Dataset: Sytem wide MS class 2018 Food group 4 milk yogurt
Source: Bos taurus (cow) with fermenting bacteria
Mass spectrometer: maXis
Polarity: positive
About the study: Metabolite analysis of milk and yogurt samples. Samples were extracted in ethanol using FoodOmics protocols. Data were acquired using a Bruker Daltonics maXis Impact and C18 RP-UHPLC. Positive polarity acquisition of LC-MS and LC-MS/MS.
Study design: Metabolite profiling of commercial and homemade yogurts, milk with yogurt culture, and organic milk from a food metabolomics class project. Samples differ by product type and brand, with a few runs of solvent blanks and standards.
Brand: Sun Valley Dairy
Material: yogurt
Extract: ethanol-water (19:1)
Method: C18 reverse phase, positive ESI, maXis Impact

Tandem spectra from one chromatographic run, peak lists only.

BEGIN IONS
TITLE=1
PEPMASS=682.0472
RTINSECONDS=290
231.1699 100
499.1844 72
529.1957 70
86.0972 69
370.1412 67
400.1540 61
280.1195 51
342.1445 47
307.1297 44
259.1085 43
382.1427 42
183.1500 41
372.1577 41
276.1012 39
END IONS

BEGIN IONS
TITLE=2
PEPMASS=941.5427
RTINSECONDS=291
941.5425 100
292.1310 86
421.1749 68
136.0762 57
181.0982 34
441.3100 29
730.9577 24
730.3821 22
825.9581 19
826.4612 17
169.1346 17
197.1299 17
731.4587 17
211.1452 17
END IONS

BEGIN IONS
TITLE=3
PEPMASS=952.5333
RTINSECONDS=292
952.5330 100
200.1405 5
341.1798 5
902.9921 4
136.0763 4
902.4926 3
638.3554 3
741.9508 3
197.1285 3
583.3266 3
296.1985 2
478.2773 2
292.1308 2
365.1943 2
END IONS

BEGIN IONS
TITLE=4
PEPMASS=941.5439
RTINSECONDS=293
292.1313 100
941.5447 81
421.1755 72
136.0763 72
181.0985 41
441.3113 27
730.9581 22
169.1348 20
197.1294 20
211.1451 20
730.3848 20
231.1727 19
825.9613 18
422.1791 17
END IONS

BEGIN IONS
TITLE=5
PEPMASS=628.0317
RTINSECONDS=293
136.0764 100
292.1315 69
181.0980 51
421.1756 31
86.0976 30
231.1720 29
197.1289 20
169.1344 18
275.1052 14
293.1340 13
258.1090 13
183.1504 13
70.0660 10
118.0875 9
END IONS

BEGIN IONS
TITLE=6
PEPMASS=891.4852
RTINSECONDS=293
725.4236 100
583.3285 87
475.2266 84
227.1039 68
726.4272 52
230.1145 47
326.1734 47
296.1991 44
707.4134 42
626.3567 41
341.1856 40
331.1645 37
584.3273 35
455.2697 29
END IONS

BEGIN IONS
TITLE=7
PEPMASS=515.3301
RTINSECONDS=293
365.1952 100
478.2808 49
110.0722 42
347.1860 27
183.1509 27
366.2002 21
251.1516 20
489.2866 12
223.1575 12
211.1450 11
348.1754 11
342.2407 10
479.2831 9
200.1409 8
END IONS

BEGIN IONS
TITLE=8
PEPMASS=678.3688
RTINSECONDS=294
227.1048 100
621.3576 75
199.1100 45
326.1740 30
622.3593 28
491.2561 28
550.3195 19
166.0877 19
120.0822 18
265.1573 17
593.3644 16
522.3248 14
359.7090 14
70.0668 13
END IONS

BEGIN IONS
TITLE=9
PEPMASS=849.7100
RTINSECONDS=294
341.1855 100
244.1315 55
365.1976 39
478.2827 22
342.1896 20
120.0821 11
395.2327 10
245.1340 10
251.1527 9
366.1994 9
347.1852 8
147.0777 8
110.0724 8
296.1637 7
END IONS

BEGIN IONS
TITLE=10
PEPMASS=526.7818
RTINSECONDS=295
120.0819 100
227.1048 50
217.1359 47
245.1311 38
219.1512 37
166.0879 27
247.1463 26
199.1097 22
169.0987 16
471.2287 13
326.1745 13
318.1839 12
141.1031 11
316.1694 10
END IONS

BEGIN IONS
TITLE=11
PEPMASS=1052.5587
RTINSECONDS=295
491.2559 100
735.3801 89
1052.5582 60
736.3836 40
326.1750 39
227.1052 31
492.2591 29
806.4167 24
570.2977 20
471.2296 18
245.1293 17
562.3089 16
887.4762 16
217.1361 13
END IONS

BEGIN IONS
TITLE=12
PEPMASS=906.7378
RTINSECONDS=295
341.1854 100
244.1319 42
342.1881 20
593.3096 12
120.0811 11
706.3963 11
245.1347 9
526.2784 8
395.2327 8
147.0769 6
296.1638 6
594.3155 6
343.1654 5
367.2387 5
END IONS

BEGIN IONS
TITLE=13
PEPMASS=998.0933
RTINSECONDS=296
998.0923 100
405.2197 71
534.2640 62
258.1122 48
249.1634 37
441.3136 32
277.1589 28
136.0770 23
101.0723 20
292.1332 19
882.5080 19
421.1770 19
843.4745 19
406.2221 17
END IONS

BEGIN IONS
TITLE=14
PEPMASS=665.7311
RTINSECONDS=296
136.0770 100
249.1638 87
405.2200 59
231.1736 59
258.1125 58
86.0981 50
534.2640 46
292.1331 39
169.1354 39
277.1580 38
101.0724 33
197.1315 28
183.1516 27
230.1160 25
END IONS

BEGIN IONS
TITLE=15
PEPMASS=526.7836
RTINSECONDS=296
120.0821 100
217.1364 61
227.1049 50
219.1523 47
245.1313 43
166.0884 35
247.1469 31
169.1001 22
199.1101 20
326.1768 15
471.2303 15
141.1035 14
121.0856 13
374.1788 13
END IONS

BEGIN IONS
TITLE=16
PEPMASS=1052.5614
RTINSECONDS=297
491.2583 100
735.3834 79
1052.5612 49
326.1743 40
227.1063 35
736.3837 31
492.2591 28
245.1180 25
806.4200 22
360.1975 19
471.2319 19
562.3116 17
570.3041 15
941.0258 13
END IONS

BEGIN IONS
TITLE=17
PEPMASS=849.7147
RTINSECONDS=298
341.1880 100
244.1323 50
365.1993 40
478.2862 21
342.1907 18
120.0822 11
251.1540 9
395.2345 8
296.1666 8
147.0772 8
245.1315 7
366.2035 7
347.1882 7
110.0729 6
END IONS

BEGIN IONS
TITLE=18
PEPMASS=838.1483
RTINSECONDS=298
245.1170 100
583.3298 37
455.2758 24
342.1884 24
453.2520 24
340.1682 23
638.3633 22
653.3740 18
827.4470 18
246.1216 16
226.1218 15
187.1464 13
584.3351 11
173.1318 11
END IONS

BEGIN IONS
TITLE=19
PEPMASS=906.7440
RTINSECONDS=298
341.1878 100
244.1333 38
342.1872 17
706.3965 13
245.1328 11
120.0818 11
526.2785 10
296.1652 9
314.1769 9
593.3185 8
343.1683 8
395.2355 7
565.3179 7
147.0785 6
END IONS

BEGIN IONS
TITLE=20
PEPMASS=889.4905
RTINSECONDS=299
314.1776 100
173.1317 60
217.1224 33
201.1272 33
187.1475 21
284.1665 19
302.1774 19
315.1806 15
215.1423 9
183.1528 7
110.0732 7
174.1347 6
363.1830 6
86.0986 6
END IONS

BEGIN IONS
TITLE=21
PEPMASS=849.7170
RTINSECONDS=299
341.1885 100
244.1337 51
365.2010 35
478.2869 20
342.1921 19
120.0836 13
147.0791 9
296.1664 9
395.2367 9
110.0734 8
245.1362 8
526.2745 8
347.1898 7
366.2047 6
END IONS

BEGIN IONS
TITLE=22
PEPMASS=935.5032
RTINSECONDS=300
341.1887 100
244.1341 35
342.1904 19
120.0835 11
147.0785 11
395.2372 8
245.1363 8
708.3439 7
296.1667 7
195.1165 6
526.2854 6
821.4247 5
217.1374 5
909.1626 5
END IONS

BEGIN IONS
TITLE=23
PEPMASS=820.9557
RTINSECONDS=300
341.1883 100
244.1342 54
251.1544 49
364.2419 40
342.1902 28
120.0830 13
147.0772 13
245.1348 12
166.0636 12
110.0723 10
395.2330 9
526.2841 8
363.1852 8
365.2436 8
END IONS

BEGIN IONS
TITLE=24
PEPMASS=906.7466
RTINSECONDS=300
341.1902 100
245.1186 93
583.3336 51
342.1893 48
244.1326 40
455.2756 32
314.1781 28
136.0780 24
827.4490 22
217.1376 19
638.3623 17
169.1362 17
340.1694 16
308.2052 16
END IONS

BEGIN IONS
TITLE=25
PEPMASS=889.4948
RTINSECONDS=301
314.1786 100
173.1333 69
201.1284 31
217.1231 31
187.1481 21
315.1812 17
302.1785 16
284.1675 15
110.0734 11
174.1351 8
215.1443 8
211.1480 8
86.0986 7
183.1532 7
END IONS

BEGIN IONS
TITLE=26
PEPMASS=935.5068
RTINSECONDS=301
341.1904 100
244.1351 37
342.1903 16
120.0838 11
147.0823 9
395.2395 9
245.1342 8
278.1552 8
201.1287 8
708.3482 7
296.1660 7
526.2749 7
583.3380 6
488.2672 6
END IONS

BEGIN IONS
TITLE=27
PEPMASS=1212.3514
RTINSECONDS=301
245.1187 100
583.3359 46
827.4484 23
584.3386 14
455.2744 13
828.4584 12
472.3032 9
246.1201 8
1033.6300 8
638.3646 8
1032.6252 7
555.3417 7
888.4932 6
342.1914 6
END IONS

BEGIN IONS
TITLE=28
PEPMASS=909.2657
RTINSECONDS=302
245.1199 100
341.1893 60
583.3365 47
342.1909 31
455.2758 30
136.0782 27
217.1375 26
244.1351 25
638.3665 21
827.4422 20
409.2496 15
314.1747 15
235.1491 15
120.0828 14
END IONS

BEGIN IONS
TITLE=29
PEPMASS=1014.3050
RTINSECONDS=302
341.1898 100
244.1353 31
342.1911 18
120.0828 10
245.1356 9
187.1475 8
526.2783 8
395.2384 5
296.1705 5
147.0805 5
215.1423 5
488.2601 4
645.3584 4
367.2397 4
END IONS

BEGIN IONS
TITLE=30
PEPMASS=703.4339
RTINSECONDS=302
136.0788 100
227.1816 97
199.1859 94
292.1364 90
231.1759 80
86.0989 71
647.3587 59
421.1830 58
181.1015 47
258.1145 30
169.1384 30
518.3127 27
390.2497 26
183.1520 24
END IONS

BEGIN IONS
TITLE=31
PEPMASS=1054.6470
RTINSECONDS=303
1054.6476 100
647.3574 68
292.1362 43
227.1811 38
421.1844 36
441.3193 34
136.0787 31
518.3116 25
648.3588 24
199.1856 20
390.2492 20
534.2686 19
956.5712 17
258.1156 16
END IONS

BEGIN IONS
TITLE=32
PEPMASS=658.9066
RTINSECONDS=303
251.1566 100
364.2447 80
188.0757 68
205.1016 51
574.3867 50
292.1369 50
211.1483 48
183.1540 28
324.2373 23
242.1564 22
575.3912 22
421.2912 22
376.2079 21
365.2466 20
END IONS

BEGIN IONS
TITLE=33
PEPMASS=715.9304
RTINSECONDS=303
365.2024 100
478.2896 77
292.1372 65
688.4317 59
205.1019 53
188.0751 52
393.2476 40
689.4343 28
479.2918 24
211.1491 23
393.7498 21
366.2045 21
402.1880 20
110.0737 19
END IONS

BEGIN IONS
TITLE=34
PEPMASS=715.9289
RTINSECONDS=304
365.2025 100
478.2887 74
292.1362 58
188.0750 53
688.4303 49
205.1018 47
393.2454 31
211.1488 24
366.2052 22
689.4315 20
110.0742 20
402.1870 20
347.1908 19
479.2918 18
END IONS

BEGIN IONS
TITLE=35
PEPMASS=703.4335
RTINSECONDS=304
136.0789 100
199.1848 75
227.1811 71
231.1746 64
292.1345 60
86.0989 56
421.1826 46
258.1145 44
647.3558 37
181.1017 36
183.1542 29
169.1381 26
518.3115 25
390.2474 25
END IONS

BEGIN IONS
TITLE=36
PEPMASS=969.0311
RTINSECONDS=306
201.1274 100
300.1979 99
245.1190 88
173.1318 54
583.3391 26
340.1676 23
949.5148 22
949.0065 17
463.2647 17
301.2007 17
136.0782 16
638.3669 15
217.1386 13
453.2577 13
END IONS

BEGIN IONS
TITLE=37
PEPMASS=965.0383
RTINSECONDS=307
245.1190 100
201.1271 51
300.1990 45
583.3370 38
173.1320 26
638.3639 22
342.1904 19
455.2742 18
827.4482 16
584.3402 14
340.1700 14
453.2549 13
246.1223 13
409.2550 11
END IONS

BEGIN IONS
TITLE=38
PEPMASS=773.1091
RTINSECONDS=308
583.3350 100
200.1431 81
227.1068 53
638.3627 41
475.2308 39
584.3374 37
455.2725 35
342.1880 30
228.1389 29
150.0610 28
326.1769 27
199.1122 21
249.1311 20
245.1330 20
END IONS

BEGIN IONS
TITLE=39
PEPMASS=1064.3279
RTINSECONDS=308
341.1880 100
244.1330 29
342.1919 23
173.1318 12
201.1273 7
302.1776 7
488.2596 6
526.2819 6
120.0834 5
395.2363 5
245.1350 5
147.0796 5
673.3501 4
284.1659 4
END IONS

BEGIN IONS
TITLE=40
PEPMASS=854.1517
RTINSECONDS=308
341.1888 100
244.1341 53
173.1314 46
200.1435 36
583.3327 28
342.1902 28
201.1269 26
120.0821 19
227.1055 18
187.1476 15
326.1772 14
302.1783 14
455.2700 13
228.1387 13
END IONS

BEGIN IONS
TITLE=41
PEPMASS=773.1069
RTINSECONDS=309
200.1423 100
583.3333 82
227.1063 60
638.3598 39
455.2727 35
475.2297 34
342.1872 33
199.1103 29
228.1366 28
249.1297 26
584.3345 25
326.1753 23
150.0602 21
120.0822 20
END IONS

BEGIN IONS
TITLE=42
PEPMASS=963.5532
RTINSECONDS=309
136.0768 100
231.1739 89
169.1361 88
928.5114 70
197.1319 59
929.0157 58
441.3148 53
183.1518 51
872.4696 50
871.9719 49
299.2134 46
798.4325 45
258.1107 44
583.3367 41
END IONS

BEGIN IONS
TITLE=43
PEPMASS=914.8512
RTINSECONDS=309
475.2293 100
583.3328 99
653.3716 97
227.1060 77
453.2528 52
326.1765 51
340.1674 50
455.2719 45
584.3366 43
638.3594 39
654.3758 32
342.1870 31
226.1230 29
199.1096 25
END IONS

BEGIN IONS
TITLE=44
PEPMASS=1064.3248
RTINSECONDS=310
341.1876 100
244.1336 29
342.1887 20
173.1302 12
201.1263 8
488.2552 6
395.2371 6
526.2784 6
245.1341 6
302.1753 5
673.3475 5
120.0826 5
147.0799 4
284.1643 4
END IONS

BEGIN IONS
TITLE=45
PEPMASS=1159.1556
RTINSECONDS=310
475.2301 100
1057.5557 60
583.3315 49
326.1761 44
227.1056 40
1058.5564 35
476.2334 28
1032.6284 21
1059.5609 17
455.2725 15
638.3644 14
865.4890 14
342.1862 14
584.3370 13
END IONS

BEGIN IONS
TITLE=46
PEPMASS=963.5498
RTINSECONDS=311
136.0773 100
169.1350 70
231.1739 63
928.5100 62
871.9683 57
929.0093 55
120.0826 52
197.1310 50
86.0978 45
872.4704 44
929.5146 42
299.2117 42
583.3290 38
211.1476 36
END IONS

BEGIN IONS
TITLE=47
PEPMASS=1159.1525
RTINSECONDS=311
475.2302 100
1057.5554 53
326.1747 41
583.3304 37
227.1070 35
1058.5570 32
476.2305 24
1032.6240 24
1059.5563 19
865.4871 17
199.1100 16
1033.6263 16
603.2919 12
342.1854 12
END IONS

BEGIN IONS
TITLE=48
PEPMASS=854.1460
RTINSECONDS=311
341.1869 100
244.1322 52
173.1310 44
342.1883 22
120.0819 20
201.1265 19
187.1457 17
302.1733 11
284.1622 10
147.0780 10
296.1629 9
215.1413 8
136.0755 8
395.2310 8
END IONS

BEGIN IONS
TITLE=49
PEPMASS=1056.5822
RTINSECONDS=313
245.1164 100
583.3298 71
638.3601 33
827.4407 29
584.3345 24
475.2274 24
455.2724 22
340.1644 21
246.1196 20
1032.6173 20
342.1819 17
453.2496 16
360.1974 16
326.1739 14
END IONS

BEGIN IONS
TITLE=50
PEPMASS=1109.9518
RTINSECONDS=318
360.1931 100
263.1400 25
361.1970 21
1032.6123 15
1033.6105 9
638.3542 8
340.1630 7
300.1940 7
453.2492 5
933.5453 5
264.1436 5
707.3807 5
296.1965 5
362.2017 4
END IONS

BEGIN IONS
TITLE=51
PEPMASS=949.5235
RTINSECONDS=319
245.1135 100
583.3250 39
827.4327 23
300.1920 22
340.1624 19
201.1239 16
638.3499 15
584.3281 15
455.2664 15
342.1822 14
453.2461 13
246.1163 13
828.4326 11
365.2202 9
END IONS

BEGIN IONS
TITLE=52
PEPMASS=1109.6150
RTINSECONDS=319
360.1922 100
263.1396 29
361.1963 22
1032.6069 14
638.3508 10
340.1617 9
1033.6151 9
300.1917 8
933.5446 6
296.1984 6
459.2608 5
968.5214 5
136.0753 4
463.2607 4
END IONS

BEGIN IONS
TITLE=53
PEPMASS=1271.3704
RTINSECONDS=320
245.1134 100
583.3270 42
827.4310 39
828.4360 18
584.3298 17
300.1934 17
246.1171 15
638.3550 14
340.1617 13
455.2631 13
1032.6105 13
941.0162 12
1033.6157 10
941.5127 9
END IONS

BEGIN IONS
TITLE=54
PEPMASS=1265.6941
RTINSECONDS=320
245.1133 100
583.3237 59
827.4288 42
828.4356 21
1032.6093 18
638.3531 18
455.2646 17
584.3278 17
340.1626 12
1033.6123 12
300.1913 11
342.1798 11
246.1164 11
355.1644 8
END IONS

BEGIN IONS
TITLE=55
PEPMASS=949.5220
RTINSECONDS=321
245.1138 100
583.3226 40
300.1923 25
201.1242 25
827.4319 24
340.1630 20
342.1806 18
455.2650 15
453.2440 14
173.1286 13
638.3478 12
584.3267 11
828.4354 11
226.1178 9
END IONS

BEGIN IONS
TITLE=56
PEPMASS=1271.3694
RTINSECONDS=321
245.1125 100
583.3237 54
827.4304 40
828.4330 23
300.1913 20
584.3236 19
638.3530 19
340.1614 17
455.2652 15
453.2468 13
1032.6101 12
941.0110 11
968.5273 11
463.2509 10
END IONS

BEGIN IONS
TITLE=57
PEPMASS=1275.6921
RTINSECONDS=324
475.2206 100
583.3216 64
227.1021 43
638.3486 33
1032.6078 30
326.1742 29
1057.5388 29
584.3266 22
476.2278 21
342.1793 17
249.1257 16
455.2654 15
871.4707 15
868.4714 15
END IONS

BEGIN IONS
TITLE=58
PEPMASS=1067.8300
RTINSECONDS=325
1032.6068 100
340.1614 99
583.3246 96
300.1923 80
638.3511 58
1033.6150 58
326.1695 55
201.1232 53
453.2478 46
455.2650 45
933.5435 44
968.5226 38
227.1034 37
463.2548 37
END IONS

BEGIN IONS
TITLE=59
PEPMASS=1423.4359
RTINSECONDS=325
583.3244 100
638.3500 71
718.3433 70
1032.6119 63
1300.6595 62
1301.6626 50
326.1702 39
1033.6101 37
300.1913 32
1071.5887 32
613.3021 30
707.3773 29
584.3264 29
719.3475 25
END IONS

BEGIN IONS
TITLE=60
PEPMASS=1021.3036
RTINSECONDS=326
300.1934 100
201.1227 68
227.1037 47
475.2238 44
340.1605 38
583.3249 32
463.2539 30
638.3521 25
173.1275 25
326.1709 25
226.1176 24
337.2228 23
197.1293 23
453.2412 23
END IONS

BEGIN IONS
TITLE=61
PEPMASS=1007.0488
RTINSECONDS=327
475.2227 100
583.3234 99
227.1022 72
300.1916 61
340.1624 59
326.1707 52
201.1232 48
638.3490 42
453.2454 38
584.3270 36
455.2639 36
342.1803 30
249.1270 30
199.1073 28
END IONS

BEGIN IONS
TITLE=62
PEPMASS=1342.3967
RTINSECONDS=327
475.2227 100
583.3237 63
1057.5399 44
326.1720 29
227.1028 29
1032.6084 26
638.3520 24
1058.5419 24
476.2258 23
584.3264 20
1033.6146 14
455.2647 14
300.1927 14
340.1631 12
END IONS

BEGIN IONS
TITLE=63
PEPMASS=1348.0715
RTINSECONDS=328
475.2226 100
583.3245 49
1057.5403 34
227.1026 31
326.1701 30
476.2243 23
1058.5417 21
1032.6094 20
584.3267 19
638.3500 18
300.1906 18
1056.5647 14
455.2655 12
1033.6110 12
END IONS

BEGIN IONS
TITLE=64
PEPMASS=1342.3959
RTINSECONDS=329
475.2228 100
583.3232 64
1057.5408 35
227.1026 31
326.1727 28
476.2264 25
1058.5414 24
1032.6066 23
638.3553 23
584.3270 19
1033.6140 15
455.2663 14
603.2778 13
968.5288 13
END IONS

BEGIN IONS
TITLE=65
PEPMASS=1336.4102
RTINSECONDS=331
457.2659 100
583.3252 68
326.1719 46
638.3478 43
1039.5806 42
1032.6105 38
584.3256 30
227.1041 29
1040.5844 25
455.2642 25
1033.6194 20
340.1635 17
908.4771 16
458.2707 16
END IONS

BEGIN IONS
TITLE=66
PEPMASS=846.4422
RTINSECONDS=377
437.1940 100
119.0853 65
415.2111 40
135.0797 24
281.1396 16
416.2168 13
438.1948 11
120.0882 6
129.0554 6
136.0801 2
END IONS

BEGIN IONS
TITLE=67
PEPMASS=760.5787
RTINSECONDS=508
393.2625 100
184.0732 22
394.2644 20
760.5796 3
END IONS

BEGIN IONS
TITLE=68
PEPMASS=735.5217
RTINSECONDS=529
735.5242 100
184.0732 44
365.1078 21
185.0773 4
591.5530 4
732.5526 3
395.2788 3
END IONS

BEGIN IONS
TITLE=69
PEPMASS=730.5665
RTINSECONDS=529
184.0735 100
133.0866 14
713.5456 9
730.5605 6
591.5322 6
395.2689 5
END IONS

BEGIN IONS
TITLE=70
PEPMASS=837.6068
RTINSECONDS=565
437.2873 100
423.3080 38
438.2901 22
424.3119 14
435.3063 13
653.5499 7
327.2546 6
436.3125 6
243.1600 5
321.2063 4
439.2984 3
END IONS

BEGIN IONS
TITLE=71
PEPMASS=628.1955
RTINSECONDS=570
355.0697 100
299.0614 57
223.0630 55
285.0091 45
225.0426 36
356.0692 34
359.0286 29
371.1007 24
357.0685 19
300.0615 18
281.0514 11
224.0635 11
286.0093 10
360.0281 9
END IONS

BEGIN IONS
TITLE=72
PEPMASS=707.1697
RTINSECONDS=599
707.1691 100
357.0685 13
299.0605 8
356.0707 8
355.0709 7
223.0634 6
301.0612 6
359.0269 6
361.0260 5
225.0511 5
184.0736 4
431.0834 4
285.0096 4
373.0975 4
END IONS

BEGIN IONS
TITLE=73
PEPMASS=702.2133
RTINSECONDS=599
355.0700 100
359.0290 58
299.0614 53
356.0706 50
223.0629 39
285.0102 34
225.0438 27
371.1014 24
357.0683 21
429.0854 17
360.0278 15
300.0597 15
281.0511 11
224.0655 11
END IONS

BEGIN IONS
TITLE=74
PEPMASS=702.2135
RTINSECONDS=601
355.0700 100
359.0294 58
299.0617 57
285.0095 38
223.0629 37
356.0700 37
371.1040 26
225.0431 25
357.0672 23
429.0906 23
360.0315 20
300.0616 19
430.0875 14
224.0646 12
END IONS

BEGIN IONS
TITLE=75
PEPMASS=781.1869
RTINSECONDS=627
781.1873 100
355.0703 17
299.0617 15
357.0680 14
356.0729 13
223.0650 10
301.0577 10
359.0269 8
184.0729 8
361.0287 7
225.0507 6
373.0959 6
300.0596 6
431.0872 6
END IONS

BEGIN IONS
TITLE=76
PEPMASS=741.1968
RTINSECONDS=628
299.0617 100
359.0282 57
167.0562 31
415.0369 30
225.0437 29
239.0944 27
355.0705 24
149.0450 24
300.0606 21
281.0520 20
360.0311 19
301.0572 16
344.9755 16
429.0868 13
END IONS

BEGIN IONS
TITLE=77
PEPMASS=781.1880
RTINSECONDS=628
781.1874 100
299.0610 16
355.0705 15
356.0698 14
357.0684 14
301.0601 10
361.0271 8
223.0646 8
285.0087 7
300.0612 7
360.0286 6
359.0255 5
225.0415 5
287.0071 5
END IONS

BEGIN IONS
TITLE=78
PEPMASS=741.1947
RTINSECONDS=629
299.0605 100
359.0291 66
167.0550 44
239.0943 36
300.0643 31
225.0443 25
415.0406 25
355.0678 25
149.0446 22
360.0293 22
344.9788 17
341.0171 15
281.0540 14
301.0612 14
END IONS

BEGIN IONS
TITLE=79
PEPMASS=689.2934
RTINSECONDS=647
521.3811 100
522.3854 29
411.3447 11
433.3254 9
271.1919 7
523.3872 5
349.2342 5
190.8984 4
END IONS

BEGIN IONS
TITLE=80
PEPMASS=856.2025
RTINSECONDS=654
856.2086 100
357.0659 32
355.0695 27
356.0732 27
299.0619 13
301.0573 10
223.0634 10
431.0842 10
225.0426 9
300.0627 9
358.0743 9
373.0952 9
361.0266 8
371.0976 8
END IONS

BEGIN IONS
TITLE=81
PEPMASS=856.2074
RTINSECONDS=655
856.2079 100
355.0698 25
357.0686 23
356.0718 18
299.0599 11
361.0258 10
300.0618 10
358.0681 9
359.0280 8
360.0279 7
373.0995 7
223.0661 7
285.0100 6
430.0879 6
END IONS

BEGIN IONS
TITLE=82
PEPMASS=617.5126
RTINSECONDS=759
617.5120 100
540.0028 60
615.5828 24
477.9938 21
455.9840 17
END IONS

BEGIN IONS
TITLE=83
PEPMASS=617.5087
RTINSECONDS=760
617.5101 100
540.0048 48
558.0102 17
477.9958 15
331.9540 11
475.9919 11
END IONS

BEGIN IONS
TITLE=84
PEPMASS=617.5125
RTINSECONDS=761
617.5133 100
540.0098 27
455.9890 10
615.5749 10
558.0210 9
331.9540 9
393.9752 8
END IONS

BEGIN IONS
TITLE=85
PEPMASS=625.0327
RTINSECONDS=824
622.0288 100
623.0316 18
540.0054 12
477.9886 4
558.0176 4
475.9926 3
393.9704 2
455.9876 2
END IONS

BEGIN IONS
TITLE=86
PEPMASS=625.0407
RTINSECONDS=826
622.0291 100
623.0316 17
540.0063 11
477.9892 4
558.0173 4
475.9943 3
393.9702 2
455.9863 2
END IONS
